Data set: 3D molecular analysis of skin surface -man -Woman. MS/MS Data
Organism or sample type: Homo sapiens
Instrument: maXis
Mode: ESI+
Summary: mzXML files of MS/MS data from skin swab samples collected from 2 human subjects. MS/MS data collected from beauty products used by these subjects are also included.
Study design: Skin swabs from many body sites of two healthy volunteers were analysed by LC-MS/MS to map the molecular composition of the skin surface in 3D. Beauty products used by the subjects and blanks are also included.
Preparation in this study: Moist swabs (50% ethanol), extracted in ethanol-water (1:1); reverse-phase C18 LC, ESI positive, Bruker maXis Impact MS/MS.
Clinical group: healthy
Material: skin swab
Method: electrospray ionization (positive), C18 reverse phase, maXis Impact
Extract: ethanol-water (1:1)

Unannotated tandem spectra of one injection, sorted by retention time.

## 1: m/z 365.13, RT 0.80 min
+++ (above 20% of base peak): [365.13]
++ (5-20%): [243.11,178.06,135.05,326.04,287.91,296.14,231.34,195.73,305.00]

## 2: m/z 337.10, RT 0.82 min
+++ (above 20% of base peak): [337.11,156.26,267.00]
++ (5-20%): [314.87,239.24,244.99,159.11,79.80,243.02,295.20]

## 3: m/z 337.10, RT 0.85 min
+++ (above 20% of base peak): [337.10]
++ (5-20%): [99.03,335.18,331.20,311.06,286.08,322.31,337.20,221.03,196.34]

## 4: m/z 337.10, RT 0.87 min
+++ (above 20% of base peak): [337.11]
++ (5-20%): [135.10,299.19,255.16,266.01,81.76,110.47,174.04,187.04,215.07]

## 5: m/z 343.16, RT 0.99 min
+++ (above 20% of base peak): [163.08,105.03,164.09,272.92,325.02,341.34,341.24,136.61,216.07,281.18]

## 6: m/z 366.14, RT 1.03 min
+++ (above 20% of base peak): [366.14,95.08,338.20,230.75,291.89,92.88,174.90,319.85,364.02,321.04]

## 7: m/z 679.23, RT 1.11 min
+++ (above 20% of base peak): [365.14,138.49,216.73,318.08,106.04,511.95,394.98,517.00,405.09,337.09]

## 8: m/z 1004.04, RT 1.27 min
+++ (above 20% of base peak): [943.98,238.95,589.60,946.01,617.71,488.00,363.26,754.79,478.81,825.50]

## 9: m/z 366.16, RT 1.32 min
+++ (above 20% of base peak): [366.14,296.13,285.06,364.20,358.75,324.08,363.39,318.18,148.95,225.16]

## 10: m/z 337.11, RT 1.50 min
+++ (above 20% of base peak): [337.10]
++ (5-20%): [246.79,335.19,284.59,232.94,297.88,255.84,336.92,154.66,273.35]

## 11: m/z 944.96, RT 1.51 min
+++ (above 20% of base peak): [945.00,485.46,406.80,829.29,942.24,878.92,666.18,752.98,921.27,373.82]

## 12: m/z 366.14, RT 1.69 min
+++ (above 20% of base peak): [366.14,83.80,279.20,317.20,319.31,253.42,90.31,284.14,134.98,346.89]

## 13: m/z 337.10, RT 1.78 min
+++ (above 20% of base peak): [337.10]
++ (5-20%): [220.62,271.02,315.33,227.13,149.16,289.10,333.12,335.27,237.60]

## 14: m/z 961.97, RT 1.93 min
+++ (above 20% of base peak): [959.97,960.07,831.22,441.85,846.93,738.16,940.09,488.12,593.20,709.76]

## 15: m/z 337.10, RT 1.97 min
+++ (above 20% of base peak): [337.11]
++ (5-20%): [293.92,298.85,195.06,82.10,306.04,84.97,277.04,335.19,187.58]

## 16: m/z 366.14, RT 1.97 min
+++ (above 20% of base peak): [366.13,344.96,337.17,132.85,361.21,163.84,295.25,310.82,323.15,160.40]

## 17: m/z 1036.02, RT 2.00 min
+++ (above 20% of base peak): [944.00,312.92,300.95,441.04,460.88,737.73,683.00]
++ (5-20%): [974.15,944.97,679.00]

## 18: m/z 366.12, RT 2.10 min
+++ (above 20% of base peak): [366.14,319.20,348.20,341.24,243.09,108.03,275.09,232.85,360.03,233.09]

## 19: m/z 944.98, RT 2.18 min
+++ (above 20% of base peak): [944.99,477.97,440.88,236.91,241.15,553.05,834.26,141.60,874.96,759.38]

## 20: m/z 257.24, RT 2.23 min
+++ (above 20% of base peak): [257.25,92.39,153.13,95.08,220.91,237.23,156.83,239.14,219.21,218.12]

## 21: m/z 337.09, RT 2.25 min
+++ (above 20% of base peak): [337.11]
++ (5-20%): [145.92,190.41,277.22,97.53,291.16,312.19,118.12,335.16,192.59]

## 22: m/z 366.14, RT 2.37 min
+++ (above 20% of base peak): [366.14,366.02,305.02,278.66,323.23]
++ (5-20%): [269.05,223.06,278.20,342.17,327.19]

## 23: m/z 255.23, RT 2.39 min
+++ (above 20% of base peak): [219.21,255.23,209.01,153.92,230.02,193.97,190.21,103.08,111.08,92.57]

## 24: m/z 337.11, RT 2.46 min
+++ (above 20% of base peak): [337.10]
++ (5-20%): [204.87,127.51,294.35,133.16,159.92,211.94,203.04,277.27,316.14]

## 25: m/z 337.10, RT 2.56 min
+++ (above 20% of base peak): [337.10]
++ (5-20%): [335.23,319.13,130.11,103.69,125.10,194.07,225.11,273.66,198.19]

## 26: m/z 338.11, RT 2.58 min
+++ (above 20% of base peak): [338.11,314.04,82.37,122.36,281.79,338.33,160.89,252.23,303.29,313.36]

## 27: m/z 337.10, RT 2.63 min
+++ (above 20% of base peak): [337.10]
++ (5-20%): [180.13,257.24,313.20,293.55,169.00,336.86,292.13,317.29,337.19]

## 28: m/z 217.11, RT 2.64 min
+++ (above 20% of base peak): [217.11,178.00,199.14,215.08,179.00,195.91,197.55,135.05,158.96]

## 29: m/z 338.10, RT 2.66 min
+++ (above 20% of base peak): [338.11,181.68,240.10,137.13,184.56,313.18,308.26,211.87,111.23,295.20]

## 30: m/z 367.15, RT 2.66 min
+++ (above 20% of base peak): [365.14,367.15]
++ (5-20%): [183.74,300.97,280.16,299.19,249.29,365.03,365.31,367.19]

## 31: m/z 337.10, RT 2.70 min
+++ (above 20% of base peak): [337.10]
++ (5-20%): [323.22,120.48,307.87,250.66,279.36,170.05,255.12,335.22,337.05]

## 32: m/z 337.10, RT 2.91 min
+++ (above 20% of base peak): [337.10]
++ (5-20%): [291.63,219.98,177.10,214.02,84.68,253.15,333.69,109.02,293.17]

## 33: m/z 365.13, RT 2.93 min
+++ (above 20% of base peak): [365.14]
++ (5-20%): [160.92,283.02,226.90,354.08,241.00,359.46,210.08,243.09,130.02]

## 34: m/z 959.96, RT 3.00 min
+++ (above 20% of base peak): [959.98,382.38,437.39,759.41,420.00,733.94,763.51,90.48,500.25,960.07]

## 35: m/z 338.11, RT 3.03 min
+++ (above 20% of base peak): [338.10,335.38,202.87,267.07,304.36,162.11,321.13,263.01,281.03,319.26]

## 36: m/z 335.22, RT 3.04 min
+++ (above 20% of base peak): [313.20,318.89,293.21,295.21,253.86,333.20,225.11,315.18,335.22,335.25]

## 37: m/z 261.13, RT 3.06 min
+++ (above 20% of base peak): [261.12,189.19,126.84,218.64,219.01,245.04,261.18]
++ (5-20%): [232.84]

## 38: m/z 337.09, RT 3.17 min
+++ (above 20% of base peak): [337.11]
++ (5-20%): [299.20,313.91,139.98,295.20,239.13,259.21,272.00,298.87,126.97]

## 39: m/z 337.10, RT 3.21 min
+++ (above 20% of base peak): [337.11]
++ (5-20%): [302.54,203.45,330.23,210.16,241.11,275.26,335.22,315.18,151.01]

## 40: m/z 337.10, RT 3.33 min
+++ (above 20% of base peak): [337.10]
++ (5-20%): [337.16,81.38,294.02,146.48,141.06,279.01,312.47,333.20,285.23]

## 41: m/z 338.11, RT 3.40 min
+++ (above 20% of base peak): [338.11,338.33,146.03,202.87,273.96,107.48,303.25,315.25,249.03,308.11]

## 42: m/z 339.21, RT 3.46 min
+++ (above 20% of base peak): [337.10,136.28,329.26,337.24]
++ (5-20%): [267.54,264.73,339.09,135.01,150.88,267.15]

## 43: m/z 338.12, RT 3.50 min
+++ (above 20% of base peak): [338.10,177.07,268.88,88.51,184.35,205.69,177.73,262.91,200.33,267.16]

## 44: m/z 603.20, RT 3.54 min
+++ (above 20% of base peak): [603.20,337.11,294.00,185.04,523.02,545.64,363.17,479.19,557.16,591.55]

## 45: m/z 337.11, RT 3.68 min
+++ (above 20% of base peak): [337.10]
++ (5-20%): [203.13,151.10,195.17,102.77,317.23,128.99,136.01,92.34,256.88]

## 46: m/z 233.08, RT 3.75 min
+++ (above 20% of base peak): [233.08,178.13,209.06,210.11,229.94,159.55,173.07,197.01,231.11,158.96]

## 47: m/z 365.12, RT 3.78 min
+++ (above 20% of base peak): [365.14]
++ (5-20%): [309.17,142.47,365.05,174.69,144.68,347.94,274.94,326.04,163.05]

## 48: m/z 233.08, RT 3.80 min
+++ (above 20% of base peak): [233.08]
++ (5-20%): [86.61,193.96,104.54,105.03,189.97,159.69,216.60,157.04,217.96]

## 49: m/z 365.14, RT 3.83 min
+++ (above 20% of base peak): [365.14]
++ (5-20%): [349.65,310.31,225.12,279.45,311.13,363.29,190.83,283.00,243.10]

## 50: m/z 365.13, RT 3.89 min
+++ (above 20% of base peak): [365.13]
++ (5-20%): [320.89,365.08,105.03,363.24,331.31,102.61,290.48,310.83,231.61]

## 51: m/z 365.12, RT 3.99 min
+++ (above 20% of base peak): [365.14]
++ (5-20%): [365.20,305.27,356.13,122.25,211.07,227.63,363.23,219.57,265.00]

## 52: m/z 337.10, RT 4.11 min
+++ (above 20% of base peak): [337.10]
++ (5-20%): [335.21,296.14,136.29,199.98,207.21,212.58,292.14,336.99,205.08]

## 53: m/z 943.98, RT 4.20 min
+++ (above 20% of base peak): [943.99,878.93,921.00,394.96,643.42,721.45]
++ (5-20%): [538.95,595.19,739.39,727.85]

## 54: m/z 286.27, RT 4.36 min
+++ (above 20% of base peak): [220.94,261.68,275.26,158.97,153.13,155.01,191.60,216.03,148.15,286.27]

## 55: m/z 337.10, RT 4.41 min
+++ (above 20% of base peak): [337.10,242.36]
++ (5-20%): [287.63,337.15,313.21,75.02,328.19,241.93,243.07,294.15]

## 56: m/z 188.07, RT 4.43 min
+++ (above 20% of base peak): [163.11,186.13,145.10,100.06,131.15,185.98,114.62,164.12,146.11,116.95]

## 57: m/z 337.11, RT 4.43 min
+++ (above 20% of base peak): [337.11]
++ (5-20%): [337.18,307.45,211.20,166.29,298.61,83.06,210.31,335.19,200.09]

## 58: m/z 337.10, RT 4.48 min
+++ (above 20% of base peak): [337.10]
++ (5-20%): [135.11,109.98,205.75,276.93,319.16,258.98,245.06,302.24,335.24]

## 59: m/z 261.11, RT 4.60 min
+++ (above 20% of base peak): [261.11]
++ (5-20%): [201.03,151.75,177.02,154.09,147.34,171.73,193.97,120.45,126.87]

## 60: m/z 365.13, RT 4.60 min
+++ (above 20% of base peak): [365.14]
++ (5-20%): [267.03,310.35,345.13,211.07,175.55,326.77,241.19,245.81,224.12]

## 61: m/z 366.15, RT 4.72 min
+++ (above 20% of base peak): [366.14]
++ (5-20%): [243.10,364.28,246.04,195.90,324.05,275.12,189.92,349.89,272.74]

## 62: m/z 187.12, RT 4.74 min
+++ (above 20% of base peak): [187.12,144.00,168.47,77.50,181.95,97.56,163.12,162.48,185.01,187.08]

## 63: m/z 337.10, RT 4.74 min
+++ (above 20% of base peak): [337.11]
++ (5-20%): [295.10,302.11,312.11,201.05,158.96,337.01,294.14,158.72,293.31]

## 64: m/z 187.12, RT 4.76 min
+++ (above 20% of base peak): [187.12,175.13,143.96,157.01,141.57,173.98,94.98,141.96,144.00,127.09]

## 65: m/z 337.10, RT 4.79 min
+++ (above 20% of base peak): [337.10]
++ (5-20%): [305.92,233.08,76.50,142.13,127.07,271.56,335.18,336.87,151.49]

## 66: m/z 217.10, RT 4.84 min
+++ (above 20% of base peak): [217.10,215.09,217.17,119.07,179.10,130.97,145.12,199.96,197.01]

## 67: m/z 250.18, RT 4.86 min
+++ (above 20% of base peak): [250.17,169.94,218.98,85.41,231.66,135.06,205.12,229.88,250.13,234.64]

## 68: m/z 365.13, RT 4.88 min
+++ (above 20% of base peak): [365.13]
++ (5-20%): [115.49,347.26,208.13,280.96,186.99,227.56,243.10,307.91,329.20]

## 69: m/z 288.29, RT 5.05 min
+++ (above 20% of base peak): [288.29]
++ (5-20%): [288.36,181.19,220.93,85.01,165.72,106.08,166.90,180.61,199.49]

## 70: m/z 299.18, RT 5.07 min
+++ (above 20% of base peak): [299.18]
++ (5-20%): [257.25,253.10,253.16,240.23,190.55,227.30,135.05,221.22,297.18]

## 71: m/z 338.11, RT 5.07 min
+++ (above 20% of base peak): [338.11,162.68,261.62,338.16,98.37,274.67,225.18,224.13,227.40,248.08]

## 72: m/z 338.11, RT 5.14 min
+++ (above 20% of base peak): [338.11,248.54,202.92,303.25,338.27,160.97,255.88,294.60,301.28,135.22]

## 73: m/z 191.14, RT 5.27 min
+++ (above 20% of base peak): [135.05,170.99,114.11,149.96]
++ (5-20%): [97.19,177.85]

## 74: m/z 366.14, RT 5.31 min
+++ (above 20% of base peak): [366.14,230.44,366.17,321.13,153.67,178.10,219.94]
++ (5-20%): [164.14,325.20,128.33]

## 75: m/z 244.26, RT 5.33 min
+++ (above 20% of base peak): [244.26]
++ (5-20%): [171.12,132.98,244.23,130.96,110.85,135.05,189.16,209.64,149.93]

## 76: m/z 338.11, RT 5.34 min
+++ (above 20% of base peak): [338.11,181.28,108.22,173.40,224.95,311.16,228.05,209.97,291.31]
++ (5-20%): [337.78]

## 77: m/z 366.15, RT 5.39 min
+++ (above 20% of base peak): [366.14,146.33,147.11,319.06,214.27,155.11,329.48,207.50,312.58,188.92]

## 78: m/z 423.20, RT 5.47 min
+++ (above 20% of base peak): [423.20,366.14,86.61]
++ (5-20%): [288.93,355.63,388.04,341.24,365.12,215.49,423.31]

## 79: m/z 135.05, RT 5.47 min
+++ (above 20% of base peak): [135.06,134.83,135.07,122.09]

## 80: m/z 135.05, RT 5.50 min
+++ (above 20% of base peak): [135.05]
++ (5-20%): [135.00]

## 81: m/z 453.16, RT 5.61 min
+++ (above 20% of base peak): [453.17,247.12,359.23]
++ (5-20%): [220.85,128.67,387.24,450.87,401.30,349.58,239.12]

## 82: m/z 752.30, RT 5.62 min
+++ (above 20% of base peak): [437.19,438.20,337.10,672.90,365.13]
++ (5-20%): [490.88,241.07,438.25,338.10,418.00]

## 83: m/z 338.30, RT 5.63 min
+++ (above 20% of base peak): [338.11,160.75,272.76,336.03,321.20,205.07,207.91,101.37,338.31,143.71]

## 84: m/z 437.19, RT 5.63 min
+++ (above 20% of base peak): [437.19]
++ (5-20%): [359.11,397.12,218.93,324.92,214.48,437.31,250.26,433.17,168.95]

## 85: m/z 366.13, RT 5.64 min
+++ (above 20% of base peak): [366.14,333.16,113.27,214.66,84.10,217.72,302.91,299.20,331.37,307.27]

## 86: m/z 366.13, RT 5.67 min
+++ (above 20% of base peak): [366.14,301.21,163.80,248.10,260.40,366.30,203.91,299.18,134.85,207.33]

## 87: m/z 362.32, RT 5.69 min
+++ (above 20% of base peak): [308.15,321.69,225.92,258.19,171.78,129.80,163.08,87.15,220.31,310.17]

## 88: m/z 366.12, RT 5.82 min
+++ (above 20% of base peak): [366.13,105.19,229.78,79.32,251.11,209.13,145.07,300.89,322.90,187.26]

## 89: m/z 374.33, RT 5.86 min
+++ (above 20% of base peak): [374.33,308.06,330.25,255.23,319.19,256.24,304.89,265.10,355.08,374.19]

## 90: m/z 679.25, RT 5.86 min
+++ (above 20% of base peak): [365.13,337.10,366.14,155.07,364.98,338.30,676.35,236.90,363.23,404.92]

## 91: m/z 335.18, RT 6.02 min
+++ (above 20% of base peak): [285.92,176.14,303.14,89.38,335.21,89.77,135.05,335.14,242.06,137.07]

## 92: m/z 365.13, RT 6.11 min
+++ (above 20% of base peak): [365.14]
++ (5-20%): [264.66,344.96,158.96,237.03,278.88,297.13,265.14,281.09,245.26]

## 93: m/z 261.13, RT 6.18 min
+++ (above 20% of base peak): [261.13,171.77,219.10,259.03,207.04,157.03,148.80,175.26,238.59,259.11]

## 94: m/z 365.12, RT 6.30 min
+++ (above 20% of base peak): [365.14]
++ (5-20%): [237.97,299.85,365.49,219.78,365.22,270.96,364.98,157.17,250.90]

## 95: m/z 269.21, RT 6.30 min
+++ (above 20% of base peak): [269.21,230.22,251.19,220.83,158.96,165.44,211.21,267.15]
++ (5-20%): [269.34,266.24]

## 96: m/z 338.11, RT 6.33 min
+++ (above 20% of base peak): [126.06,331.95,254.36,268.97,261.18,338.11,257.42,274.81,338.34,251.20]

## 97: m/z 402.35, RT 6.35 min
+++ (above 20% of base peak): [402.36,283.26,283.27,157.05,239.24,337.12,159.13,201.16]
++ (5-20%): [364.84,190.50]

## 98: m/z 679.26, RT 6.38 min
+++ (above 20% of base peak): [337.10,365.14,366.13,631.72]
++ (5-20%): [338.12,357.15,524.31,274.11,283.52,544.80]

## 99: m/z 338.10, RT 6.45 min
+++ (above 20% of base peak): [338.10,277.22,124.08,237.06,298.92,322.61,329.10,129.65,89.78,277.18]

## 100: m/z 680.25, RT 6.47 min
+++ (above 20% of base peak): [365.13,366.13,338.11,337.11,678.44,680.00,262.68,126.76,311.22]
++ (5-20%): [652.69]
